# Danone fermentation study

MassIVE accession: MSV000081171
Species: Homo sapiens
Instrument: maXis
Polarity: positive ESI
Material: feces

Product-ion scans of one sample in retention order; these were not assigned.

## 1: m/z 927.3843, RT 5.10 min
305.191:62 365.211:157 437.198:73 748.335:59 807.329:58 867.358:255 868.377:92 923.016:279 924.013:156 927.386:999

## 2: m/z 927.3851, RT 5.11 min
567.245:38 627.276:39 687.288:29 807.338:80 808.350:43 867.361:134 869.358:31 923.007:163 924.015:47 927.386:999

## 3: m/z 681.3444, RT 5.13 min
337.106:840 338.106:87 365.140:932 366.137:233 367.144:127 493.246:91 677.453:89 678.386:109 679.458:999 681.345:910

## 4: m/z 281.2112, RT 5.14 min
95.084:181 109.102:139 119.087:169 141.125:139 182.099:118 243.052:106 263.142:166 263.200:106 279.228:154 281.208:999

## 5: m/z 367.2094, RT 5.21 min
95.050:20 183.101:29 249.147:57 250.146:22 290.116:20 298.162:20 365.134:999 365.193:132 365.232:372 367.207:464

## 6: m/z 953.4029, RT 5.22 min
183.115:86 193.098:117 201.115:74 217.129:81 312.125:105 332.218:74 457.280:91 893.378:98 950.580:75 953.405:999

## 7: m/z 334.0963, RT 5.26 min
105.033:108 149.060:999 150.063:137 151.067:12 179.002:11 197.013:20 215.023:24 334.097:171

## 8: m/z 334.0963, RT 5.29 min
105.034:104 106.037:11 149.060:999 150.063:143 151.065:12 179.003:11 197.014:19 215.022:40 285.069:12 334.096:242

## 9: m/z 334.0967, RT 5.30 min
105.034:139 106.037:12 149.059:999 150.063:125 160.991:11 178.999:11 197.013:24 215.023:52 285.064:10 334.097:241

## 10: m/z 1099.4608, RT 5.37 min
165.067:29 167.089:27 179.086:31 799.349:41 859.363:32 919.392:51 979.419:87 1039.432:112 1040.434:38 1099.455:999

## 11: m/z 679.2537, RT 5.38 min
337.105:444 338.106:113 351.194:18 361.231:18 365.136:999 365.189:27 365.232:21 366.137:201 677.381:39 677.442:163

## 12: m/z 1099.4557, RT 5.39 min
299.181:41 477.256:47 739.331:50 859.369:57 919.402:86 920.410:48 979.411:106 1039.427:157 1040.436:88 1099.462:999

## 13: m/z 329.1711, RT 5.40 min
79.053:40 105.035:113 137.100:40 141.087:44 149.059:999 155.107:57 197.152:42 241.058:45 327.173:42 329.172:147

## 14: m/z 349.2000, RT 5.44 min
121.031:119 123.113:173 127.113:129 149.058:498 165.053:281 233.076:311 313.214:125 331.119:112 333.296:112 349.201:999

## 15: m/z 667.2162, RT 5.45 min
233.079:116 337.105:999 337.236:119 338.109:176 339.251:217 340.255:46 351.215:43 353.102:98 373.228:108 391.232:27

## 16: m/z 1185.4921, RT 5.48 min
221.135:46 945.413:71 946.407:52 1005.445:116 1065.458:140 1066.454:74 1125.474:190 1126.472:107 1127.474:67 1185.496:999

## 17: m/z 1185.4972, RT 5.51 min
563.297:26 885.386:52 945.400:42 1005.411:37 1065.459:92 1066.446:63 1125.480:91 1126.480:73 1127.485:26 1185.494:999

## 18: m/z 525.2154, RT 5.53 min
81.036:414 105.034:494 165.098:494 193.122:474 198.085:545 263.158:454 403.175:999 409.121:555 522.308:444 523.330:978

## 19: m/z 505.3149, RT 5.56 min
135.125:121 147.120:94 163.076:173 205.131:98 485.345:110 488.303:98 502.289:90 503.292:212 503.350:393 505.310:999

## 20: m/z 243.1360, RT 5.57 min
77.039:91 95.085:100 105.030:97 121.027:67 197.185:51 240.221:67 243.137:999

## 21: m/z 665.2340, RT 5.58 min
337.051:23 337.104:548 338.111:94 351.121:999 351.210:25 352.123:217 353.125:39 353.227:27 645.366:21 663.377:50

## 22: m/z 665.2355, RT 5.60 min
329.192:16 335.135:22 337.104:783 337.238:17 338.105:132 351.120:999 352.125:222 353.125:41 663.338:40 663.415:38

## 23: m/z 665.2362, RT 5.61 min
337.105:911 338.107:117 339.111:43 351.048:38 351.120:999 352.122:136 353.126:31 662.365:28 663.321:43 663.418:105

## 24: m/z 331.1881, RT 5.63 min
119.045:37 149.060:571 150.067:69 155.109:22 163.077:118 235.246:23 279.234:25 289.160:25 322.014:24 331.190:999

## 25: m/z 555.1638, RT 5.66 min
87.046:136 193.120:112 292.198:112 345.026:131 365.233:109 443.237:134 535.324:109 540.357:115 553.323:207 555.166:999

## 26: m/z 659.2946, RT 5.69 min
151.077:44 188.117:34 337.106:240 338.113:54 341.145:51 343.218:63 345.180:999 346.184:214 349.204:48 657.366:46

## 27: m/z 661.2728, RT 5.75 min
133.081:86 291.099:129 337.104:476 338.098:142 345.169:113 347.160:999 348.161:252 349.241:111 658.337:84 659.366:144

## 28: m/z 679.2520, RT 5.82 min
335.216:21 337.105:999 338.108:235 339.112:33 365.136:581 366.137:127 367.150:16 676.394:25 676.901:16 677.406:16

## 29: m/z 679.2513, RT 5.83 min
337.105:999 338.109:231 339.113:20 365.082:26 365.136:549 366.139:104 367.142:21 676.405:45 676.903:26 677.392:20

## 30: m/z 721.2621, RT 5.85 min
163.076:348 164.078:57 337.106:55 365.135:999 366.137:153 367.138:45 379.116:413 380.115:120 717.428:49 719.386:59

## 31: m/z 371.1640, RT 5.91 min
175.145:59 177.056:83 196.132:61 228.053:61 279.223:85 324.180:73 325.145:65 346.213:61 353.269:113 371.164:999

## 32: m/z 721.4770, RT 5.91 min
89.062:214 273.192:214 315.195:243 359.247:214 365.137:999 366.137:289 371.157:502 379.143:439 381.110:698 719.450:231

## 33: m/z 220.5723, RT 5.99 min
95.050:122 105.034:999 139.970:125 160.998:97 163.075:392 178.969:78 197.016:97 209.067:155 215.022:411 216.026:88

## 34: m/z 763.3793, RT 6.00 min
203.043:37 221.054:42 321.143:107 322.142:26 365.134:280 366.140:58 421.234:999 422.237:178 423.091:34 423.243:36

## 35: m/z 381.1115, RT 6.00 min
119.091:111 179.044:94 214.167:97 243.096:76 274.242:59 287.200:80 291.160:80 341.167:76 379.141:94 381.108:999

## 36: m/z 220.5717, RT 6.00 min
105.034:999 132.972:67 150.986:78 163.074:313 173.054:71 197.010:149 209.024:115 209.068:304 215.023:423 216.027:92

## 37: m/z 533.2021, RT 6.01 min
105.033:90 163.075:154 215.022:45 362.127:999 363.131:104 364.128:48 399.112:70 503.135:109 504.140:42 521.149:45

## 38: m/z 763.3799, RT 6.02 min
146.981:55 221.055:38 321.139:65 365.135:444 366.142:56 419.188:78 421.233:999 422.234:281 423.236:46 437.089:50

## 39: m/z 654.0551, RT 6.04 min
89.060:90 133.085:179 177.112:105 337.104:111 353.178:48 355.233:64 365.138:80 646.730:66 652.401:323 654.051:999

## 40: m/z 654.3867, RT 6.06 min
89.060:73 133.086:101 177.110:50 337.107:88 365.137:81 647.395:48 652.046:47 652.398:274 652.740:263 654.386:999

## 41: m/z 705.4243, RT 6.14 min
89.060:33 133.086:46 177.113:25 221.138:22 365.136:31 694.435:32 694.935:25 702.947:275 703.448:208 705.424:999

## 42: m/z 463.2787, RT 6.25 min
85.100:44 89.060:53 121.064:28 127.145:31 165.092:42 166.089:27 460.280:31 461.259:41 461.309:31 463.279:999

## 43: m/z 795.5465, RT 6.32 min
89.061:9 113.131:8 133.085:12 243.120:10 337.107:14 791.605:12 792.597:14 793.526:104 793.978:12 795.546:999

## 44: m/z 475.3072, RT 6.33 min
89.060:64 133.084:53 155.100:28 177.112:43 188.106:23 373.214:35 472.295:36 473.255:26 473.347:876 475.309:999

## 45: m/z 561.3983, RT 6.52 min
144.075:11 177.113:15 193.124:9 461.278:11 552.376:15 558.352:16 558.858:8 559.349:13 559.381:18 561.399:999

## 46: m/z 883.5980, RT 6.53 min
89.060:5 133.086:13 879.646:18 880.639:16 883.599:999

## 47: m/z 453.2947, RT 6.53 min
85.103:15 89.060:72 133.084:56 166.092:23 177.113:44 351.203:19 442.302:33 442.808:17 451.368:20 453.295:999

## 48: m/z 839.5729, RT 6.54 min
835.618:27 836.628:19 839.571:999

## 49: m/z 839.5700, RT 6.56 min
89.059:6 501.256:5 835.619:28 836.624:11 839.571:999

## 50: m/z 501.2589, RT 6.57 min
215.042:70 345.140:34 371.124:37 399.195:29 401.206:31 427.185:48 445.194:83 497.824:35 498.322:60 501.259:999

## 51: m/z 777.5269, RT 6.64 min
133.087:35 179.066:39 315.098:57 355.283:999 356.286:214 389.169:57 445.232:924 446.237:239 707.487:71 708.500:53

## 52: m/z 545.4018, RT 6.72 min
133.086:9 184.117:10 337.099:12 483.384:11 487.353:9 529.371:10 542.441:9 543.343:15 543.389:24 545.403:999

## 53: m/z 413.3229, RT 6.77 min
79.058:9 123.110:11 175.143:11 245.191:10 271.241:9 289.070:12 357.244:12 394.302:9 411.306:9 413.321:999

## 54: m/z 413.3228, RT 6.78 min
119.082:13 156.171:10 203.183:10 309.162:14 355.303:9 371.249:24 379.422:10 411.306:21 411.373:14 413.323:999

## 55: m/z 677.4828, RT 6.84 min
88.065:11 337.106:86 338.112:24 365.137:138 366.141:41 674.452:14 675.424:19 675.459:15 675.530:17 677.482:999

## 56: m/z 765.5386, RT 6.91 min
169.097:15 198.954:12 254.894:15 337.106:12 449.252:27 548.336:12 762.480:13 762.514:12 763.478:24 765.532:999

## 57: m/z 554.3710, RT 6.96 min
89.062:29 115.046:21 117.091:29 164.931:29 284.924:24 385.295:31 493.274:21 537.418:33 551.881:24 554.373:999

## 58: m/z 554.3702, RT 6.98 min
115.117:19 164.933:17 175.135:27 186.131:43 242.282:15 244.162:21 273.191:23 292.217:18 551.358:17 554.373:999

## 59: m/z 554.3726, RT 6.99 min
81.027:17 99.046:14 117.090:18 186.125:26 233.193:23 543.876:28 544.384:20 551.364:16 552.378:21 554.373:999

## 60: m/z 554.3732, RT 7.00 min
81.029:25 177.087:15 215.143:35 234.868:17 515.319:15 516.323:15 537.435:17 543.374:19 552.388:21 554.372:999

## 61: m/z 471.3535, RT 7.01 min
168.092:49 175.113:43 280.262:40 383.336:88 453.220:52 453.337:374 468.318:58 469.280:62 469.336:55 471.360:999

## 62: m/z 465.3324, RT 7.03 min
207.107:34 233.162:40 275.239:36 301.066:42 375.330:39 412.224:36 449.408:34 463.298:42 463.349:66 465.333:999

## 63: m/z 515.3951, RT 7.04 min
160.065:41 177.099:60 283.263:44 478.393:53 482.316:50 513.236:59 513.312:75 513.348:68 513.393:59 515.393:999

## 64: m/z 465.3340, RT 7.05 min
175.150:178 262.791:104 263.167:112 264.938:90 429.333:138 450.379:104 462.892:104 463.307:194 463.355:109 465.331:999

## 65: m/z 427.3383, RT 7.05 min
101.061:41 197.086:40 229.085:36 301.148:41 324.339:45 343.714:51 362.201:53 425.080:44 425.330:71 427.343:999

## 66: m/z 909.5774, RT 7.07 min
226.952:73 282.161:59 728.211:55 821.542:51 863.554:114 864.569:80 906.004:115 906.502:85 906.620:111 909.578:999

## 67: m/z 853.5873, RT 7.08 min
228.131:29 230.111:33 430.315:31 715.439:32 805.511:35 808.001:44 849.581:48 850.611:73 851.547:108 853.586:999

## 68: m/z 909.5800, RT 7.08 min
327.064:38 863.578:135 864.571:59 905.640:80 906.035:56 906.535:60 907.524:44 907.581:66 907.628:38 909.575:999

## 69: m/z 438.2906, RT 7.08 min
87.046:112 89.059:155 177.114:105 189.141:93 285.227:78 329.178:90 403.316:279 417.338:121 421.324:192 438.290:999

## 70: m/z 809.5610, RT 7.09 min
209.128:19 465.346:21 491.364:26 495.251:27 805.519:45 805.593:43 806.620:24 807.513:32 807.580:23 809.558:999

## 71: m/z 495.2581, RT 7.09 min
158.963:122 165.092:127 251.056:88 420.085:92 439.187:191 440.201:106 441.221:92 477.322:99 493.320:136 495.257:999

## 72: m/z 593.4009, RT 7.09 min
143.110:60 337.100:64 465.236:60 589.420:148 590.435:999 590.514:55 591.320:106 591.396:154 591.438:332 593.405:869

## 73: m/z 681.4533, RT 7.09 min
337.103:503 338.112:105 365.136:999 366.139:170 420.224:60 677.418:57 677.475:157 678.476:229 679.436:200 681.455:901

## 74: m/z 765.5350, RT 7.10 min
133.086:14 226.944:17 338.106:12 449.303:142 450.308:52 451.256:19 761.941:11 762.541:16 763.516:25 765.534:999

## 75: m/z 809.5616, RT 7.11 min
278.983:31 337.107:70 479.352:38 495.241:36 496.264:32 805.583:54 805.997:40 806.511:48 807.472:41 809.563:999

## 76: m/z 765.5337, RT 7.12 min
449.310:113 450.308:39 451.320:14 761.484:19 761.576:29 762.425:13 762.589:23 763.360:14 763.517:22 765.534:999

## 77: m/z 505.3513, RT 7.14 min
227.028:34 245.025:32 378.198:34 501.178:42 502.254:50 502.300:52 502.379:514 503.382:183 503.461:37 505.348:999

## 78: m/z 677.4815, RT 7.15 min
337.107:63 338.108:23 365.135:136 366.135:33 458.234:10 613.411:10 675.406:10 675.452:13 675.529:10 677.482:999

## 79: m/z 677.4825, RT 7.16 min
233.082:11 237.137:14 337.105:99 338.106:18 365.137:153 366.141:44 367.154:11 674.471:11 675.448:13 677.482:999

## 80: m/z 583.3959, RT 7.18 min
133.086:53 177.109:29 215.147:42 273.190:35 519.268:30 567.450:72 580.900:37 581.351:54 581.389:45 583.392:999

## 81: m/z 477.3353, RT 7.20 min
251.048:87 307.114:149 308.111:71 363.171:269 364.178:156 419.243:172 441.349:66 462.355:73 475.307:250 477.338:999

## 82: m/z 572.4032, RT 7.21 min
81.031:357 117.090:444 157.103:531 175.133:560 186.125:999 215.146:328 233.176:314 244.166:550 337.106:468 569.382:314

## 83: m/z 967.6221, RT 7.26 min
438.241:74 454.853:62 864.633:66 921.605:79 922.626:64 963.543:102 963.667:64 965.525:76 965.624:106 967.618:999

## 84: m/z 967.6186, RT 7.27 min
211.079:56 226.951:59 793.502:55 863.535:58 921.601:64 963.612:67 963.679:92 964.655:123 965.627:68 967.619:999

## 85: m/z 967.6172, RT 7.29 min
169.157:55 205.165:50 226.946:62 241.105:50 307.718:48 852.944:55 922.602:79 965.447:50 965.641:123 967.619:999

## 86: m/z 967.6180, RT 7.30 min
147.118:53 226.953:65 337.102:60 710.621:62 833.517:42 921.618:74 922.611:53 945.247:44 965.602:72 967.625:999

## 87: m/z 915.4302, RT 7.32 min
179.069:47 259.036:96 315.090:33 527.233:67 545.246:33 601.311:999 602.255:36 602.311:373 603.315:97 790.000:60

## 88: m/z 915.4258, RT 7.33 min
259.035:94 315.094:111 433.936:46 545.250:49 601.221:43 601.312:999 602.313:350 603.321:81 677.976:99 789.999:72

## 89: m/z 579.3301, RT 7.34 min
152.995:215 180.990:567 188.997:188 216.988:215 235.000:636 244.986:185 262.996:999 449.193:483 505.256:355 579.333:692

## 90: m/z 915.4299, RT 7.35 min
179.069:64 259.033:45 315.098:43 369.110:29 527.250:35 601.312:999 602.312:235 603.319:42 677.978:37 789.991:52

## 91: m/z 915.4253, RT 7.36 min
259.030:69 315.093:78 545.247:52 601.310:999 602.319:462 603.322:96 604.323:38 677.985:74 789.989:110 911.585:43

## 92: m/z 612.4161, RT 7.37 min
81.032:47 175.128:32 215.142:35 244.163:37 317.176:35 609.342:50 609.399:49 609.465:50 610.446:32 612.417:999

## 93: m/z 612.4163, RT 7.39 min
175.131:58 186.126:25 215.148:52 280.200:23 337.104:41 609.355:25 609.427:30 609.844:37 610.444:23 612.415:999

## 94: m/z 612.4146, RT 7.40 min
117.091:38 186.126:20 187.133:18 215.144:18 337.109:19 609.333:33 609.427:22 609.926:41 610.442:38 612.416:999

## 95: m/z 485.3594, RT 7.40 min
99.079:78 221.229:90 280.235:78 281.106:78 338.101:105 353.266:102 482.305:138 482.813:93 483.367:212 485.358:999

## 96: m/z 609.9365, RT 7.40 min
117.092:760 186.126:999 197.116:297 233.173:290 244.147:297 336.926:319 601.918:297 606.429:282 607.425:311 609.930:398

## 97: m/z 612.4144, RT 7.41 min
117.090:28 186.126:31 215.145:19 244.164:16 601.424:17 609.344:18 609.926:24 610.333:19 610.428:21 612.414:999

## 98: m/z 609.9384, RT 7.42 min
117.087:467 175.136:483 215.143:483 233.175:330 547.300:370 572.522:403 601.921:516 607.415:443 607.455:475 609.934:999

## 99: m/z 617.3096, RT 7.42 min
259.035:59 269.144:73 315.089:75 333.104:70 561.242:79 613.424:122 614.427:196 614.893:82 615.450:126 617.305:999

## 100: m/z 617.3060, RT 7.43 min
259.032:53 269.134:140 315.097:63 337.101:60 561.242:47 613.419:64 613.928:201 614.429:162 615.448:73 617.309:999

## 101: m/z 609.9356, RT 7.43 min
117.090:999 175.131:912 186.125:738 215.145:373 244.166:761 273.183:539 505.337:460 565.393:404 601.421:373 607.416:404

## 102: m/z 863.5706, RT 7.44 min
337.103:160 430.876:104 475.878:110 701.475:117 817.574:130 859.451:127 861.495:134 861.588:250 862.040:167 863.578:999

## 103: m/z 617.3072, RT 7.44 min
245.144:70 269.141:143 315.098:151 613.417:180 613.924:504 614.408:286 614.920:100 615.388:152 615.452:140 617.307:999

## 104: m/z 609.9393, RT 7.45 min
117.093:999 163.055:780 215.148:713 226.951:648 244.165:725 273.186:922 443.806:626 601.928:560 607.353:790 608.386:549

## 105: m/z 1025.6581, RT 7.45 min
226.952:106 312.871:54 617.321:51 921.607:75 979.649:94 980.647:90 999.747:63 1021.703:112 1023.755:55 1025.659:999

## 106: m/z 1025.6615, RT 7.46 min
226.952:59 273.907:41 477.055:42 565.315:42 768.258:37 922.608:74 979.644:65 1021.717:100 1023.732:41 1025.655:999

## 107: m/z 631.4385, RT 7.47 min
89.059:32 128.033:32 226.951:82 233.144:32 254.900:34 283.260:40 337.107:37 629.413:44 629.461:93 631.439:999

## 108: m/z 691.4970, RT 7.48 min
135.120:51 141.071:64 197.090:74 258.191:49 398.029:60 400.175:53 670.087:53 688.427:64 689.483:81 691.493:999

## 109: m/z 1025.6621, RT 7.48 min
164.924:61 197.082:54 226.877:41 226.951:41 607.457:38 678.263:41 979.654:51 980.654:61 1022.634:57 1025.659:999

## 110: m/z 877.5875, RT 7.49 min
275.175:42 291.154:27 337.109:52 362.925:31 365.139:48 563.355:28 873.596:47 873.662:35 875.588:58 877.587:999

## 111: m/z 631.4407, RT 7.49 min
89.060:69 226.934:62 261.233:62 514.371:67 580.291:60 619.293:65 629.389:82 629.445:251 629.723:67 631.438:999

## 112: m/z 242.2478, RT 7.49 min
90.978:105 242.248:999

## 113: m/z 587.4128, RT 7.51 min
75.045:30 137.107:64 322.887:28 420.815:46 506.292:35 518.836:39 549.865:28 585.371:31 585.435:68 587.415:999

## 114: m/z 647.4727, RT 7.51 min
239.152:41 264.933:46 337.103:999 338.035:53 338.101:91 505.296:87 612.413:112 644.466:73 645.446:58 647.473:892

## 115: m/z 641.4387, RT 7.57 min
116.067:55 117.091:108 199.172:53 305.155:51 325.195:61 507.346:67 518.302:46 606.412:85 639.415:96 641.433:999

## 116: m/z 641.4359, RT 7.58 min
175.135:50 215.147:39 273.183:40 325.205:39 337.104:35 460.811:41 638.455:35 638.958:42 639.450:50 641.435:999

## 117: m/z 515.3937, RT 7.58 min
128.956:43 184.894:36 213.110:31 252.237:30 364.295:30 477.338:42 481.321:32 513.350:127 513.863:41 515.390:999

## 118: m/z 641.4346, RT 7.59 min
117.091:31 186.128:38 305.155:21 337.109:49 365.134:17 429.283:23 610.845:17 619.375:16 639.435:78 641.434:999
